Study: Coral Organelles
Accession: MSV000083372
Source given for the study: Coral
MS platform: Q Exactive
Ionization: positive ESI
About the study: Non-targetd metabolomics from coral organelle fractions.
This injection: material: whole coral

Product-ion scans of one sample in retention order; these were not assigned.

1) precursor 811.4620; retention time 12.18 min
-----
811.4601;100
809.4444;64
583.2481;44
584.2460;17
555.2289;14
270.9985;8
553.2115;7
329.0364;7
557.2266;5
807.1505;5
809.3115;5
301.2132;5
273.1899;4
337.1213;4
-----

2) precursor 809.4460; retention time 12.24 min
-----
809.4459;100
583.2525;23
584.2632;14
553.1987;12
226.9499;10
216.9221;7
555.2128;7
158.9633;6
807.4285;6
554.2134;5
200.9570;4
336.9280;4
583.1724;4
271.1529;3
-----

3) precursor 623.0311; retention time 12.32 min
-----
540.0053;100
623.0253;92
477.9886;40
558.0130;32
475.9933;22
415.9703;21
393.9681;21
413.9745;18
455.9886;18
331.9526;16
351.9563;13
541.0024;13
353.9550;9
457.9821;8
-----

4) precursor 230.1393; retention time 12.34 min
-----
230.1374;100
124.0860;43
148.0842;28
107.0594;28
149.0782;19
189.1111;13
190.1131;10
150.9616;8
172.0880;6
118.9681;5
117.9577;4
228.2605;4
116.9750;4
119.9771;4
-----

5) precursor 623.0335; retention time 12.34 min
-----
623.0323;100
540.0042;98
477.9899;48
558.0125;27
393.9699;23
455.9866;20
475.9913;19
413.9728;18
415.9665;15
331.9518;15
541.0084;12
351.9648;11
478.9928;8
457.9793;8
-----

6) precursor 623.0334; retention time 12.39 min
-----
623.0298;100
540.0045;94
477.9874;46
558.0142;35
393.9691;23
475.9935;20
455.9880;20
413.9706;15
541.0087;14
415.9681;12
331.9557;11
353.9557;8
329.9569;8
289.9422;7
-----

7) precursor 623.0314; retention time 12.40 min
-----
540.0085;100
623.0364;82
477.9926;38
558.0198;29
475.9951;23
455.9895;22
393.9725;21
415.9747;15
413.9760;13
331.9548;12
541.0128;10
351.9591;10
289.9443;7
353.9567;6
-----

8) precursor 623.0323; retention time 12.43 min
-----
540.0084;100
623.0392;89
477.9902;42
558.0209;33
475.9937;25
393.9695;24
455.9859;19
413.9792;17
415.9732;15
331.9531;12
541.0110;12
351.9636;9
289.9449;7
353.9586;6
-----

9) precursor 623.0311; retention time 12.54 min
-----
540.0048;100
623.0302;99
477.9881;40
558.0144;37
393.9691;25
475.9909;21
455.9857;17
413.9772;16
415.9697;12
541.0089;11
331.9510;11
351.9585;8
457.9845;7
289.9414;6
-----

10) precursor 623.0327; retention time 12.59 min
-----
623.0319;100
540.0055;100
477.9902;38
558.0165;33
475.9939;23
393.9697;22
455.9861;20
415.9709;13
413.9770;13
541.0093;12
331.9519;11
289.9415;8
351.9594;7
457.9791;6
-----

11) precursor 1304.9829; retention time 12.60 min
-----
701.9610;100
703.9614;47
702.9677;20
1304.9771;19
683.9451;12
711.9688;11
713.9561;7
704.9642;6
685.9468;6
622.0349;5
724.9822;4
323.9066;3
712.9630;3
324.9127;3
-----

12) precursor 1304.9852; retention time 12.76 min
-----
701.9673;100
703.9694;41
1304.9840;18
702.9683;14
711.9673;13
683.9477;11
622.0364;8
704.9764;5
685.9597;5
713.9567;4
684.9410;4
724.9974;4
1258.4167;3
683.8564;3
-----

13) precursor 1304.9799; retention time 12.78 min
-----
701.9604;100
703.9568;39
683.9476;16
702.9595;15
724.9838;9
711.9615;7
622.0262;4
685.9553;4
713.9652;4
704.9654;3
705.9775;3
712.9489;2
282.8849;2
684.9579;2
-----

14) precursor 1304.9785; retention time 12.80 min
-----
701.9608;100
703.9589;37
1304.9801;26
683.9521;22
702.9647;18
711.9590;11
685.9531;9
724.9720;8
622.0326;7
713.9391;5
704.9658;5
282.8791;5
721.9571;3
1267.2271;2
-----

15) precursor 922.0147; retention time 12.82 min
-----
922.0062;100
622.0354;11
178.9719;6
677.9822;6
295.9151;5
248.8983;4
602.0123;4
149.0269;4
713.9290;4
675.6374;4
739.9273;4
264.9143;4
302.1522;4
282.8802;3
-----

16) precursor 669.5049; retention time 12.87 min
-----
622.0228;100
623.0229;16
539.9980;10
602.0158;10
558.0058;7
624.0146;4
455.9824;4
640.9720;4
477.9928;4
413.9576;3
541.0170;3
539.9329;3
331.9615;3
253.8861;3
-----

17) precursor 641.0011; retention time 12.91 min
-----
602.0223;100
603.0380;26
640.9989;23
582.0057;19
567.1304;15
540.0147;15
602.9153;14
429.6774;13
319.9907;13
622.0298;13
290.9207;12
300.0031;11
491.6879;11
330.8354;11
-----

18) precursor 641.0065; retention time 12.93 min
-----
602.0204;100
622.0450;19
603.0256;14
532.6852;10
318.9229;9
393.9455;9
162.0143;9
552.6711;8
300.9881;8
446.8922;8
309.2716;8
537.9153;8
517.8439;7
599.6951;7
-----

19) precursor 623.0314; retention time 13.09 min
-----
540.0068;100
623.0327;95
477.9882;43
558.0175;34
393.9687;27
475.9934;26
455.9871;23
413.9751;18
415.9703;15
331.9515;15
541.0089;14
351.9581;11
457.9819;8
289.9426;8
-----

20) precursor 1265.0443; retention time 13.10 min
-----
644.0099;100
622.0300;19
645.0197;18
623.0419;6
996.4148;6
549.6093;6
446.2455;6
645.9720;6
718.7195;6
1127.0205;5
871.1729;5
-----

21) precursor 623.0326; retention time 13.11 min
-----
539.9992;100
623.0247;90
477.9833;38
558.0097;34
393.9669;25
475.9876;23
455.9820;19
415.9657;14
413.9738;14
331.9499;12
541.0031;11
351.9573;9
457.9789;6
289.9408;6
-----

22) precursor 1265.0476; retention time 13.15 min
-----
644.0131;100
645.0171;15
622.0273;11
621.2429;5
624.0275;5
565.6513;5
623.0230;4
-----

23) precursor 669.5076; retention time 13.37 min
-----
622.0218;100
623.0310;26
602.0226;15
539.9889;12
648.9738;8
623.9545;7
624.0220;6
477.9807;5
621.8930;5
601.8998;5
364.8039;5
393.9588;4
180.9696;4
-----

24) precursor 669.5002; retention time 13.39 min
-----
622.0222;100
623.0343;22
602.0157;15
622.9684;9
603.0240;7
621.8920;7
622.8411;6
465.9363;5
421.8961;5
559.7171;5
624.2460;5
430.8016;5
489.7389;4
540.0123;4
-----

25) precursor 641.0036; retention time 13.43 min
-----
602.0267;100
308.3609;14
603.0406;11
604.0418;9
455.9769;8
582.0079;8
562.0062;8
475.9685;7
478.9840;6
601.9615;6
455.1395;6
475.6719;6
542.0229;6
521.8284;6
-----

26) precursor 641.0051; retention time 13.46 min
-----
602.0289;100
603.0272;12
641.0038;10
518.0063;9
583.0245;7
582.0648;7
543.0059;6
434.7728;6
582.0269;6
373.9444;5
410.7917;5
457.0005;5
601.9029;5
-----

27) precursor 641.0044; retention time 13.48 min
-----
602.0214;100
603.0258;39
562.0211;15
517.9739;12
601.9570;11
542.0032;11
581.9989;10
622.0275;9
455.9894;8
187.0348;8
478.0205;6
637.9248;6
247.9340;6
576.9716;6
-----

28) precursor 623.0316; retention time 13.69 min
-----
623.0295;100
540.0033;99
477.9877;36
558.0152;31
393.9693;22
455.9855;18
475.9948;16
415.9704;15
541.0071;13
413.9747;13
331.9531;9
351.9573;8
289.9427;7
457.9813;7
-----

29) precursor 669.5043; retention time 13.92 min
-----
622.0316;100
602.0266;22
623.0227;16
540.0125;9
624.0362;6
621.8526;5
582.0175;5
455.9956;4
583.0567;4
421.8778;4
539.0818;3
-----

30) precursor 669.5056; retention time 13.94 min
-----
622.0275;100
623.0372;20
602.0356;11
621.9666;5
540.0195;4
649.5034;4
400.8977;4
158.9244;4
601.9802;4
624.0263;4
641.5040;4
539.9708;4
604.0371;3
641.0047;3
-----

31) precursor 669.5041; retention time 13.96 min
-----
622.0273;100
602.0233;20
623.0298;11
621.9669;11
539.9999;10
558.0163;10
393.9706;9
477.9908;6
270.9754;5
621.9079;4
415.9682;4
657.9832;4
475.9904;3
274.9253;3
-----

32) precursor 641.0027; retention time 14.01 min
-----
602.0217;100
603.0197;18
517.9981;12
582.0560;9
561.9981;9
622.0177;9
604.0471;8
457.9979;7
532.9748;7
540.0079;7
601.7998;7
582.0154;6
581.9622;6
167.9978;6
-----

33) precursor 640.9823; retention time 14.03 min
-----
601.9999;100
601.9416;14
602.9810;13
537.9814;10
517.9623;8
393.9574;8
605.0170;7
542.0010;6
453.9919;6
561.9850;5
632.4668;5
594.9080;5
435.9331;5
539.9790;5
-----
